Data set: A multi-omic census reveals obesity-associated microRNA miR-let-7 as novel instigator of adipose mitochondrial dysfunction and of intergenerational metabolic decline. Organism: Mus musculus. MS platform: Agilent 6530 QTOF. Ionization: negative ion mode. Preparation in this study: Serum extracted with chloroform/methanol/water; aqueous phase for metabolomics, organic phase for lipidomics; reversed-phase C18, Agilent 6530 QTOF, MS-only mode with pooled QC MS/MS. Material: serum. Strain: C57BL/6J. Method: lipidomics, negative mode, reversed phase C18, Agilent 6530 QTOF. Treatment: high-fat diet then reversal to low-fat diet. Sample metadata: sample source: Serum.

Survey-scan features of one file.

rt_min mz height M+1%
5.20 869.579 1.3e3 -
5.20 104.034 1.1e3 -
5.21 999.570 1.4e3 -
5.22 195.045 1.3e3 -
5.22 212.098 1.2e3 -
5.23 421.328 2.6e3 22
5.23 309.184 1.4e3 -
5.23 744.514 1.4e3 -
5.23 1022.566 1.2e3 58
5.24 217.121 1.8e3 -
5.24 113.073 1.3e3 -
5.25 561.479 1.3e3 -
5.25 998.565 2.2e3 -
5.25 732.505 1.1e3 -
5.27 1028.585 1.3e3 51
5.28 1004.583 2.3e3 69
5.28 902.602 1.5e3 60
5.28 212.101 1.3e3 -
5.29 101.003 1.6e3 -
5.29 594.509 2.4e3 42
5.29 447.345 2.0e3 -
5.29 121.031 1.6e3 -
5.29 897.573 1.4e3 -
5.29 927.607 1.2e3 -
5.30 224.028 1.3e3 -
5.30 195.086 1.1e3 -
5.31 655.529 3.3e3 41
5.31 212.098 1.7e3 -
5.31 744.588 1.3e3 -
5.32 577.446 2.4e3 38
5.32 219.006 1.1e3 -
5.33 852.578 2.0e3 -
5.33 797.514 1.9e3 -
5.33 776.547 1.2e3 -
5.34 742.558 1.5e3 -
5.34 579.399 1.3e3 -
5.34 563.435 1.3e3 49
5.34 101.008 1.2e3 -
5.35 1674.164 1.4e3 104
5.35 578.447 1.1e3 -
5.36 897.584 1.8e3 -
5.37 920.572 2.7e3 58
5.37 1024.581 1.5e3 68
5.38 1650.162 2.1e3 87
5.38 1030.598 2.0e3 68
5.38 553.502 1.9e3 -
5.38 902.575 1.7e3 -
5.38 1546.083 1.3e3 94
5.39 872.598 2.3e3 -
5.39 657.544 2.2e3 56
5.39 720.498 2.1e3 -
5.39 292.036 1.9e3 -
5.39 566.452 1.7e3 -
5.39 265.151 1.5e3 -
5.39 745.529 3.0e3 -
5.39 896.576 2.9e3 -
5.39 708.497 1.7e3 -
5.39 658.543 1.3e3 -
5.40 1626.165 1.9e3 98
5.40 1008.583 1.1e3 -
5.41 655.421 3.4e3 43
5.41 269.092 1.7e3 -
5.41 1082.585 1.2e3 68
5.42 291.008 1.3e3 -
5.43 734.513 2.5e3 -
5.43 1000.580 2.4e3 52
5.43 157.084 1.1e3 -
5.44 463.012 3.0e3 -
5.44 285.182 1.5e3 -
5.44 912.595 1.1e3 -
5.45 815.625 2.1e3 -
5.45 225.005 1.5e3 -
5.46 579.402 1.2e3 -
5.47 770.519 2.7e3 53
5.47 1602.166 1.7e3 112
5.47 195.084 1.3e3 -
5.48 352.217 1.6e3 -
5.48 113.073 1.3e3 -
5.48 722.510 1.3e3 -
5.48 735.515 1.2e3 -
5.48 288.028 1.1e3 -
5.49 155.001 2.5e3 -
5.49 217.121 2.0e3 -
5.49 823.544 1.9e3 -
5.49 747.525 1.8e3 -
5.49 210.038 1.4e3 -
5.49 800.582 1.7e3 57
5.49 917.601 1.2e3 -
5.50 976.581 3.5e3 51
5.50 879.603 3.0e3 40
5.50 903.602 1.7e3 -
5.50 690.508 1.2e3 66
5.51 825.583 2.6e3 -
5.52 176.057 1.4e3 -
5.52 297.083 1.1e3 -
5.53 1524.098 1.6e3 95
5.53 309.180 1.5e3 -
5.53 886.572 1.3e3 -
5.53 802.593 2.6e3 60
5.53 795.558 1.9e3 -
5.53 796.550 1.7e3 43
5.53 880.610 1.2e3 -
5.54 1628.177 1.3e3 77
5.54 770.530 1.3e3 -
5.55 292.032 1.9e3 -
5.55 916.597 1.7e3 -
5.55 1660.170 1.6e3 95
5.55 896.594 1.2e3 -
5.58 851.598 1.9e3 -
5.59 579.398 1.7e3 -
5.59 1059.587 1.1e3 -
5.60 217.122 2.1e3 -
5.60 197.049 2.0e3 -
5.61 297.086 1.2e3 -
5.61 435.345 1.2e3 -
5.61 575.434 1.1e3 -
5.62 1064.601 2.0e3 58
5.62 876.563 1.3e3 -
5.63 857.609 1.8e3 -
5.63 1058.584 1.6e3 -
5.63 908.601 1.4e3 61
5.63 1140.587 1.1e3 61
5.63 644.528 2.8e3 49
5.64 309.179 1.6e3 -
5.64 475.211 1.6e3 -
5.64 195.084 1.3e3 -
5.65 469.028 2.3e3 -
5.65 291.008 2.1e3 -
5.65 563.463 1.2e3 45
5.65 860.624 1.1e3 67
5.66 269.091 2.0e3 -
5.66 253.033 1.6e3 -
5.66 880.601 1.6e3 61
5.66 545.014 1.3e3 -
5.66 202.032 1.2e3 -
5.67 453.394 1.9e3 41
5.67 341.114 1.6e3 -
5.67 800.601 1.5e3 54
5.67 422.130 1.4e3 -
5.67 61.989 1.4e3 -
5.68 341.110 1.8e3 -
5.68 227.202 1.6e3 -
5.68 780.519 2.3e3 -
5.68 223.140 1.6e3 -
5.69 1482.904 2.6e3 81
5.69 992.524 1.5e3 62
5.69 276.994 1.2e3 -
5.70 910.520 2.7e3 59
5.70 143.992 2.6e3 -
5.70 306.027 2.0e3 -
5.70 776.559 1.5e3 -
5.71 858.524 1.9e3 49
5.71 798.532 1.8e3 50
5.71 781.519 1.4e3 70
5.72 856.603 2.9e3 -
5.72 1090.617 2.1e3 55
5.72 113.072 1.7e3 -
5.72 203.030 1.6e3 -
5.72 647.451 1.4e3 -
5.72 660.529 1.2e3 -
5.73 752.524 2.3e3 -
5.73 101.003 1.9e3 -
5.73 572.481 1.5e3 -
5.73 934.613 1.3e3 65
5.73 834.535 1.2e3 -
5.73 778.593 3.0e3 38
5.73 876.613 2.8e3 62
5.73 650.496 1.6e3 -
5.73 294.179 1.5e3 -
5.74 660.523 1.2e3 56
5.75 788.614 1.7e3 64
5.75 1084.600 1.7e3 68
5.75 219.005 1.2e3 -
5.76 1002.597 3.5e3 60
5.76 582.510 1.8e3 40
5.76 297.083 1.3e3 -
5.77 806.532 2.3e3 -
5.78 752.592 2.5e3 -
5.78 821.577 2.0e3 -
5.79 905.628 1.8e3 -
5.79 135.030 1.8e3 -
5.79 599.537 1.4e3 -
5.80 653.465 2.5e3 -
5.80 449.150 1.2e3 -
5.80 210.039 1.1e3 -
5.81 639.565 1.5e3 -
5.82 807.535 1.2e3 -
5.83 584.509 1.8e3 46
5.83 156.028 1.4e3 -
5.84 929.621 2.2e3 -
5.84 236.971 1.8e3 -
5.84 946.581 1.6e3 70
5.85 812.623 2.9e3 60
5.85 896.615 1.5e3 -
5.86 195.048 1.2e3 -
5.87 726.540 2.6e3 -
5.87 930.632 1.2e3 -
5.87 294.180 1.4e3 -
5.87 862.638 1.3e3 62
5.87 219.008 1.1e3 -
